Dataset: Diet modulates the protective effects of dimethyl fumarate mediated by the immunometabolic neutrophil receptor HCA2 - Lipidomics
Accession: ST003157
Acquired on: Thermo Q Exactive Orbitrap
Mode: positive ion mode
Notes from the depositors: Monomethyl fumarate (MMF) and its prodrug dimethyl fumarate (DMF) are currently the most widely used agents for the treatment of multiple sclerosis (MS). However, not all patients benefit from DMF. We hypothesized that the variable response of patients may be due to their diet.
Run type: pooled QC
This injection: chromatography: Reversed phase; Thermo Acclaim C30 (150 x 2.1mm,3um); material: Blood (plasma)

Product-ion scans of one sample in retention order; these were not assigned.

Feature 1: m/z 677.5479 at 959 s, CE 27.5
[53.0545, 1809], [91.9491, 4572], [91.9548, 4211], [223.8737, 2124], [225.0830, 2162], [295.1643, 2763], [306.3790, 2304], [677.5484, 9999]

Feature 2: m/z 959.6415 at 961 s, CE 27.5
[84.9549, 383], [86.0966, 2289], [89.0600, 276], [91.9512, 1627], [146.9823, 1728], [174.0036, 306], [640.6016, 9999], [764.4731, 484], [764.5956, 7245], [823.6685, 1701]

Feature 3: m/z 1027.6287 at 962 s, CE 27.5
[84.9547, 473], [86.0966, 2519], [91.9473, 498], [91.9526, 1440], [146.9823, 845], [151.9855, 445], [640.6019, 9999], [764.5946, 9037], [779.5150, 536], [823.6647, 3950]

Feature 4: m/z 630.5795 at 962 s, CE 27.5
[91.9487, 1601], [91.9547, 1242], [93.8594, 552], [125.1554, 549], [159.0630, 713], [184.8178, 607], [262.2548, 1034], [262.8344, 576], [350.3249, 654], [630.5818, 9999]

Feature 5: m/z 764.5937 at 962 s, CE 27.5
[54.9148, 1158], [56.9450, 1136], [61.0296, 1181], [91.9498, 6733], [146.9822, 4030], [167.0681, 1439], [255.2672, 1543], [328.2542, 1677], [437.0933, 1634], [640.6022, 9999]

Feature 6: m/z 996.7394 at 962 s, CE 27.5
[91.9522, 8105], [97.0837, 2451], [128.9241, 2759], [184.0745, 2634], [219.1755, 4602], [230.1557, 3112], [309.2798, 3396], [355.3966, 2995], [387.2902, 9999], [392.2906, 4052], [641.3311, 3147], [907.4278, 4333]

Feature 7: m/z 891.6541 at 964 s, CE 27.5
[84.9549, 342], [86.0967, 2571], [91.9535, 371], [146.9823, 1722], [600.6067, 203], [618.6176, 277], [640.6027, 9999], [764.5955, 6899], [823.6689, 1792]

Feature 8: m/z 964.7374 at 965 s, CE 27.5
[91.9514, 6220], [219.1743, 2114], [408.3288, 1183], [474.5587, 1361], [605.5536, 9999]

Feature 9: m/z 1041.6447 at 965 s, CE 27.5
[91.9492, 3061], [91.9539, 3186], [120.9584, 1841], [440.7124, 2059], [640.5995, 8813], [722.4344, 2170], [764.5931, 9999], [823.6624, 3723]

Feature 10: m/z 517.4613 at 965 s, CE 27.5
[57.0703, 582], [91.9519, 1576], [163.1114, 677], [191.1083, 755], [247.1703, 667], [517.4638, 9999]

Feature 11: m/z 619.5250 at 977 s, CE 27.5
[54.0670, 202], [60.0449, 376], [71.0860, 321], [83.0860, 406], [91.9506, 926], [95.0859, 247], [173.9752, 282], [250.2544, 639], [252.2697, 1063], [253.2722, 1027], [264.2694, 9999], [265.2728, 7524], [282.2789, 1764], [283.2836, 1407], [457.6961, 289], [505.9233, 312], [619.5273, 2372]

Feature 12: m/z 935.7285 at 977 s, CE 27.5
[72.0926, 1648], [91.9526, 8222], [106.0150, 1711], [150.1908, 1631], [188.0399, 2269], [321.2184, 1959], [335.2246, 2287], [454.2432, 2002], [935.7313, 9999]

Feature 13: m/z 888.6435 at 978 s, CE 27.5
[69.9568, 2585], [91.9495, 9999], [541.1693, 3142], [542.8248, 2915], [711.2693, 3515], [820.6737, 6415]

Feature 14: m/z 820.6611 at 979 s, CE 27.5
[75.0690, 56], [91.9485, 136], [91.9544, 92], [184.0745, 234], [820.6664, 9999]

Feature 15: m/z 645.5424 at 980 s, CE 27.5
[57.0704, 2207], [71.0858, 1761], [85.1017, 1784], [91.9499, 2179], [91.9555, 1034], [132.0029, 633], [280.9070, 684], [480.7286, 725], [504.6516, 724], [645.5443, 9999]

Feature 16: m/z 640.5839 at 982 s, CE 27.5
[71.0860, 4282], [91.9496, 9999], [95.0860, 4797], [96.1270, 3154]

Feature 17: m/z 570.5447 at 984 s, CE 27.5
[57.0705, 4074], [67.0548, 3193], [71.0858, 4997], [81.0702, 7475], [83.9693, 2937], [89.0598, 3418], [91.9485, 3147], [95.0860, 6493], [121.1021, 4152], [134.0636, 3327], [135.1170, 3581], [187.9951, 2866], [268.2779, 2917], [313.7556, 3056], [570.5483, 9999]

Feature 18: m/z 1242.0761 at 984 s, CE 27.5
[91.9480, 3877], [91.9544, 5356], [174.8049, 1323], [439.3803, 1892], [461.3571, 2171], [603.5359, 7572], [661.5406, 9999], [672.9661, 1548]

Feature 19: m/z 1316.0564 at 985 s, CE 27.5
[91.9531, 9999], [137.8301, 3061], [179.2030, 3740], [181.8559, 3501], [251.7435, 4174], [289.9517, 4218], [410.3216, 3474], [439.6850, 3838], [466.2584, 3715], [676.6238, 5493], [677.6254, 5795]

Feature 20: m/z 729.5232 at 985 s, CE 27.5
[90.9773, 743], [91.9510, 3496], [175.0184, 484], [183.1761, 1289], [189.0365, 545], [329.1369, 521], [344.9895, 540], [433.3321, 686], [439.3792, 2807], [461.3611, 2439], [590.6043, 503], [661.5407, 9999], [711.9421, 665]

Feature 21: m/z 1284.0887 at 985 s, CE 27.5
[91.9517, 3161], [99.9747, 676], [404.3814, 740], [439.3781, 2408], [461.3601, 2074], [642.3136, 872], [645.5427, 5229], [661.4390, 1036], [661.5411, 9999], [889.0056, 733], [1116.7054, 799]

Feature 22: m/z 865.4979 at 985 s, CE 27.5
[90.9771, 7826], [91.9496, 9999], [96.9023, 2944], [109.9152, 2685], [110.0395, 3069], [146.9830, 3508], [157.1680, 2986], [158.9645, 4814], [184.0740, 3571], [195.7737, 2986], [438.8577, 3435], [509.9003, 3418], [511.1341, 3840]

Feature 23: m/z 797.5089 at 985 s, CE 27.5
[63.1897, 2834], [75.4726, 3051], [91.9539, 9999], [92.3969, 3518], [121.2885, 3200], [162.5447, 3913], [184.0745, 4355], [204.5638, 4211]

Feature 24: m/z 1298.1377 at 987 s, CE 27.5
[91.9530, 9999], [227.8546, 2964], [357.1446, 3393], [415.8718, 3032], [439.3813, 4804], [730.5632, 3156], [779.9847, 3222], [798.7775, 3823], [875.3123, 3127]

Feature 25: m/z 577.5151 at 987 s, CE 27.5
[64.9529, 453], [85.9803, 561], [91.9535, 1848], [116.0151, 587], [273.0408, 583], [287.1505, 543], [577.5182, 9999]

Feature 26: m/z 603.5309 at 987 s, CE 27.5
[91.9489, 2934], [91.9551, 1647], [170.9154, 947], [235.1322, 878], [263.1263, 848], [557.3485, 1152], [603.5331, 9999]

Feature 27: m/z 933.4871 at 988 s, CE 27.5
[84.1131, 2330], [86.0249, 2196], [91.9482, 4697], [91.9545, 8090], [129.9760, 2162], [158.9649, 5795], [183.1523, 2519], [226.9523, 9999], [327.3233, 2646], [429.8695, 2634], [645.5122, 2768], [665.8633, 2544]

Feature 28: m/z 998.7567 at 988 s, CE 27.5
[91.9499, 9999], [118.9789, 2387], [219.1753, 2702], [309.2804, 2590], [349.8052, 2549], [389.3057, 7690], [561.2196, 2883], [691.6789, 2463], [826.2525, 2815], [926.0999, 2976]

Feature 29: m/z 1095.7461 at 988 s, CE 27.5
[632.8824, 4875], [823.6733, 9999], [849.2296, 3759]

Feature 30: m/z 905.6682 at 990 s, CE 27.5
[86.0968, 2895], [91.9494, 3462], [101.0274, 997], [147.9443, 926], [184.0744, 7699], [255.2457, 1059], [497.8951, 1124], [654.6204, 9999], [778.6125, 5717], [837.6642, 2080]
